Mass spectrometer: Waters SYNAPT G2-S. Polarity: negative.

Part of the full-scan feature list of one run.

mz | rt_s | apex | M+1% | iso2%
475.122 | 236 | 6.6e2 | - | -
227.128 | 236 | 5.6e2 | - | -
473.127 | 241 | 1.0e3 | - | -
499.216 | 241 | 5.0e2 | - | -
201.023 | 241 | 4.7e2 | - | -
407.134 | 241 | 3.7e2 | - | -
143.935 | 241 | 3.5e2 | - | -
461.200 | 241 | 2.8e2 | - | -
100.934 | 241 | 1.9e2 | - | -
387.074 | 245 | 1.1e3 | - | -
289.885 | 245 | 9.9e2 | - | -
205.050 | 245 | 7.4e2 | - | -
532.173 | 245 | 5.9e2 | - | -
254.916 | 245 | 3.7e2 | - | -
271.875 | 245 | 3.0e2 | - | -
242.996 | 249 | 1.0e3 | - | -
469.167 | 249 | 7.4e2 | - | -
309.132 | 249 | 6.7e2 | - | -
121.030 | 249 | 5.8e2 | - | -
457.206 | 249 | 4.0e2 | - | -
162.893 | 249 | 2.2e2 | - | -
375.165 | 253 | 1.1e3 | 37 | -
349.201 | 253 | 9.2e2 | - | -
271.027 | 253 | 9.2e2 | - | -
539.246 | 253 | 8.0e2 | - | -
266.110 | 253 | 7.9e2 | - | -
333.094 | 253 | 7.1e2 | - | -
528.116 | 253 | 5.9e2 | - | -
353.087 | 253 | 5.4e2 | - | -
429.135 | 253 | 4.0e2 | - | -
452.921 | 253 | 3.0e2 | - | -
471.223 | 258 | 7.0e2 | - | -
443.153 | 258 | 3.9e2 | - | -
378.917 | 261 | 4.6e2 | - | -
205.011 | 273 | 1.1e3 | - | -
351.217 | 273 | 8.4e2 | - | -
313.163 | 273 | 2.0e2 | - | -
443.131 | 278 | 8.4e2 | - | -
368.079 | 278 | 7.5e2 | - | -
157.013 | 278 | 7.1e2 | - | -
267.122 | 281 | 1.2e3 | - | -
277.165 | 281 | 4.1e2 | - | -
175.960 | 281 | 3.3e2 | - | -
432.195 | 281 | 3.1e2 | - | -
495.145 | 286 | 1.0e3 | - | -
201.112 | 289 | 6.1e2 | - | -
313.037 | 289 | 5.1e2 | - | -
163.941 | 289 | 3.4e2 | - | -
303.172 | 289 | 2.8e2 | - | -
497.095 | 293 | 7.5e2 | - | -
387.202 | 298 | 1.1e3 | - | -
433.056 | 298 | 7.9e2 | - | -
304.913 | 298 | 3.6e2 | - | -
114.934 | 298 | 2.6e2 | - | -
411.127 | 301 | 9.0e2 | - | -
389.169 | 301 | 4.8e2 | - | -
150.916 | 301 | 2.8e2 | - | -
352.851 | 301 | 2.5e2 | - | -
322.913 | 301 | 2.3e2 | - | -
465.846 | 301 | 2.3e2 | - | -
274.885 | 301 | 1.8e2 | - | -
146.961 | 306 | 8.1e2 | - | -
384.934 | 306 | 7.3e2 | - | -
446.904 | 306 | 3.5e2 | - | -
491.153 | 306 | 2.5e2 | - | -
316.947 | 309 | 9.9e2 | - | -
447.186 | 309 | 7.4e2 | - | -
475.119 | 309 | 3.4e2 | - | -
469.167 | 309 | 3.2e2 | - | -
166.911 | 309 | 1.6e2 | - | -
421.112 | 314 | 1.1e3 | - | -
441.174 | 314 | 8.4e2 | - | -
365.887 | 314 | 5.0e2 | - | -
295.118 | 314 | 4.1e2 | - | -
326.156 | 314 | 3.6e2 | - | -
445.170 | 314 | 3.3e2 | - | -
161.926 | 314 | 3.3e2 | - | -
329.873 | 314 | 3.2e2 | - | -
409.152 | 314 | 3.1e2 | - | -
291.884 | 314 | 2.8e2 | - | -
179.055 | 314 | 2.1e2 | - | -
356.829 | 314 | 2.1e2 | - | -
166.087 | 317 | 7.0e2 | - | -
403.159 | 317 | 6.5e2 | - | -
453.173 | 317 | 6.0e2 | - | -
378.917 | 317 | 5.9e2 | - | -
612.258 | 317 | 5.8e2 | - | -
310.930 | 317 | 5.5e2 | - | -
371.157 | 317 | 4.8e2 | - | -
497.237 | 317 | 4.6e2 | - | -
339.866 | 317 | 4.3e2 | - | -
475.201 | 317 | 3.6e2 | - | -
172.992 | 317 | 3.3e2 | - | -
102.971 | 317 | 2.7e2 | - | -
407.135 | 317 | 2.4e2 | - | -
514.892 | 317 | 2.1e2 | - | -
533.834 | 317 | 1.7e2 | - | -
236.928 | 317 | 1.7e2 | - | -
459.831 | 317 | 1.7e2 | - | -
261.848 | 317 | 1.6e2 | - | -
479.116 | 321 | 1.2e3 | - | -
195.913 | 321 | 1.1e3 | - | -
325.153 | 321 | 7.3e2 | - | -
243.880 | 321 | 7.0e2 | - | -
397.860 | 321 | 7.0e2 | - | -
452.922 | 321 | 5.0e2 | - | -
429.135 | 321 | 3.8e2 | - | -
409.143 | 321 | 3.6e2 | - | -
397.001 | 321 | 2.8e2 | - | -
385.872 | 321 | 2.7e2 | - | -
158.979 | 321 | 2.4e2 | - | -
497.160 | 326 | 1.1e3 | - | -
339.016 | 326 | 5.9e2 | - | -
167.918 | 326 | 4.8e2 | - | -
407.849 | 326 | 3.1e2 | - | -
475.836 | 326 | 2.6e2 | - | -
297.899 | 326 | 2.5e2 | - | -
265.144 | 326 | 2.2e2 | - | -
242.943 | 329 | 1.1e3 | - | -
180.973 | 329 | 9.6e2 | - | -
320.154 | 329 | 8.3e2 | - | -
381.118 | 329 | 6.9e2 | - | -
207.931 | 329 | 6.2e2 | - | -
375.877 | 329 | 4.2e2 | - | -
194.906 | 329 | 4.1e2 | - | -
186.930 | 329 | 3.9e2 | - | -
520.909 | 329 | 3.7e2 | - | -
543.823 | 329 | 1.9e2 | - | -
151.923 | 334 | 9.5e2 | - | -
371.901 | 334 | 3.5e2 | - | -
102.957 | 334 | 2.7e2 | - | -
529.132 | 337 | 1.0e3 | - | -
383.132 | 337 | 5.0e2 | - | -
386.172 | 337 | 3.4e2 | - | -
265.106 | 342 | 1.1e3 | - | -
437.143 | 342 | 9.2e2 | - | -
271.116 | 342 | 9.0e2 | - | -
471.184 | 342 | 6.7e2 | - | -
435.129 | 342 | 6.3e2 | - | -
393.119 | 342 | 3.2e2 | - | -
277.106 | 342 | 3.1e2 | - | -
429.192 | 342 | 2.6e2 | - | -
291.124 | 342 | 2.2e2 | - | -
181.087 | 345 | 6.8e2 | - | -
465.139 | 345 | 5.0e2 | - | -
443.097 | 345 | 4.3e2 | - | -
157.013 | 345 | 3.9e2 | - | -
419.094 | 345 | 3.2e2 | - | -
190.928 | 345 | 3.2e2 | - | -
491.114 | 345 | 2.2e2 | - | -
297.043 | 349 | 1.1e3 | - | -
451.158 | 349 | 9.6e2 | - | -
375.165 | 349 | 8.5e2 | - | -
503.156 | 349 | 5.2e2 | - | -
304.914 | 349 | 3.6e2 | - | -
275.091 | 349 | 3.4e2 | - | -
228.009 | 354 | 3.5e2 | - | -
467.152 | 354 | 2.3e2 | - | -
287.185 | 357 | 8.1e2 | - | -
453.136 | 357 | 7.0e2 | - | -
483.183 | 357 | 6.8e2 | - | -
507.148 | 362 | 9.1e2 | - | -
489.138 | 362 | 5.3e2 | - | -
459.187 | 362 | 4.6e2 | - | -
336.148 | 366 | 5.4e2 | - | -
487.123 | 366 | 4.1e2 | - | -
399.163 | 370 | 1.2e3 | - | -
361.150 | 370 | 1.1e3 | - | -
456.163 | 370 | 7.6e2 | - | -
423.165 | 374 | 1.1e3 | - | -
532.173 | 374 | 1.1e3 | - | -
275.094 | 374 | 1.1e3 | - | -
475.217 | 374 | 9.2e2 | - | -
211.097 | 374 | 6.5e2 | - | -
479.153 | 374 | 4.8e2 | - | -
414.159 | 377 | 1.1e3 | - | -
485.212 | 377 | 9.0e2 | - | -
481.130 | 377 | 6.3e2 | - | -
401.180 | 382 | 1.2e3 | - | -
469.244 | 382 | 1.1e3 | - | -
523.177 | 382 | 1.0e3 | - | -
432.231 | 382 | 9.8e2 | - | -
373.258 | 382 | 7.9e2 | - | -
460.226 | 382 | 5.5e2 | - | -
299.186 | 386 | 1.2e3 | - | -
581.257 | 386 | 1.0e3 | - | -
257.175 | 386 | 9.6e2 | - | -
276.127 | 386 | 8.7e2 | - | -
524.217 | 386 | 7.7e2 | - | -
399.200 | 386 | 6.5e2 | - | -
295.154 | 386 | 5.8e2 | - | -
297.170 | 391 | 9.3e2 | - | -
401.217 | 391 | 6.4e2 | - | -
501.234 | 391 | 4.5e2 | - | -
247.095 | 394 | 1.2e3 | - | -
162.023 | 394 | 1.0e3 | - | -
373.186 | 394 | 9.1e2 | - | -
477.195 | 394 | 8.9e2 | - | -
457.243 | 394 | 8.7e2 | - | -
463.119 | 394 | 7.3e2 | - | -
